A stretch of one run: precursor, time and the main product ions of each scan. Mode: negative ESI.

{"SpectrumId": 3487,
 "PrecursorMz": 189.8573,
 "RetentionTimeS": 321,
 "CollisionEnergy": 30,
 "productMz": [143.864, 161.875, 61.987, 189.858],
 "int": [100, 52, 19, 17]}

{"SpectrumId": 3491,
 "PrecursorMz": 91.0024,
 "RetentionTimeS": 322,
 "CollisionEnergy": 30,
 "productMz": [81.720, 60.212, 57.236],
 "int": [100, 97, 97]}

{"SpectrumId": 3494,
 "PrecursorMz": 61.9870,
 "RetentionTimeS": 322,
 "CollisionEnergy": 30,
 "productMz": [61.987],
 "int": [100]}

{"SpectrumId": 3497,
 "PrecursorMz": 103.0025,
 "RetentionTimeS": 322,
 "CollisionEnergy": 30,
 "productMz": [59.013, 103.003],
 "int": [100, 5]}

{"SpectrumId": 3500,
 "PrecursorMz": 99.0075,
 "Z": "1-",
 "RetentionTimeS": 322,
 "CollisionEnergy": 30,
 "productMz": [71.013, 99.008],
 "int": [100, 12]}

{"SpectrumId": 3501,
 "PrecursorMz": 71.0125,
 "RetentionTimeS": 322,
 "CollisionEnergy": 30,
 "productMz": [71.013, 53.002, 68.997],
 "int": [100, 13, 3]}

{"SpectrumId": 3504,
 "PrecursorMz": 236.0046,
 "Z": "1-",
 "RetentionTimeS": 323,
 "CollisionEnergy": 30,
 "productMz": [61.987, 142.998],
 "int": [100, 10]}

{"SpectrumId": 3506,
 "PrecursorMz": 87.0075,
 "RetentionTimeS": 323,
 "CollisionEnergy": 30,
 "productMz": [87.008, 59.012, 61.083, 63.954],
 "int": [100, 7, 6, 6]}

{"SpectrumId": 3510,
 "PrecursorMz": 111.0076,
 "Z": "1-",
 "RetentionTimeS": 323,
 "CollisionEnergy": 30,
 "productMz": [83.013, 55.018, 111.008],
 "int": [100, 30, 23]}

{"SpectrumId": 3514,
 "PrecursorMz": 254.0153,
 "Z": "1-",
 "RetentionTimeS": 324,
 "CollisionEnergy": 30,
 "productMz": [61.987],
 "int": [100]}

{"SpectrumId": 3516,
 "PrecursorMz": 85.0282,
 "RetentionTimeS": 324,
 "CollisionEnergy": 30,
 "productMz": [57.033, 55.018, 66.929],
 "int": [100, 90, 71]}

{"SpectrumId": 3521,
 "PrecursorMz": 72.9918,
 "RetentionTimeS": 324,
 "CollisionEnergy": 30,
 "productMz": [72.992, 65.451, 55.486, 61.112, 58.540, 51.752, 66.408, 70.971, 50.733, 56.849, 58.838, 53.139, 66.266, 62.093, 55.533, 52.485, 55.716, 70.547],
 "int": [100, 5, 4, 4, 4, 4, 4, 4, 4, 4, 4, 4, 4, 4, 4, 4, 4, 4]}

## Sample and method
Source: Arabidopsis thaliana
Acquired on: Thermo Q Exactive HF hybrid Orbitrap
Preparation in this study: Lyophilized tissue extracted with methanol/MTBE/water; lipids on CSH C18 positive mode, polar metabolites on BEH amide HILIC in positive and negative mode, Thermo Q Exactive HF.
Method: HILIC amide, negative mode
Material: plant tissue
Data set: Arabidopsis Nit1 knockout metabolomics
Accession: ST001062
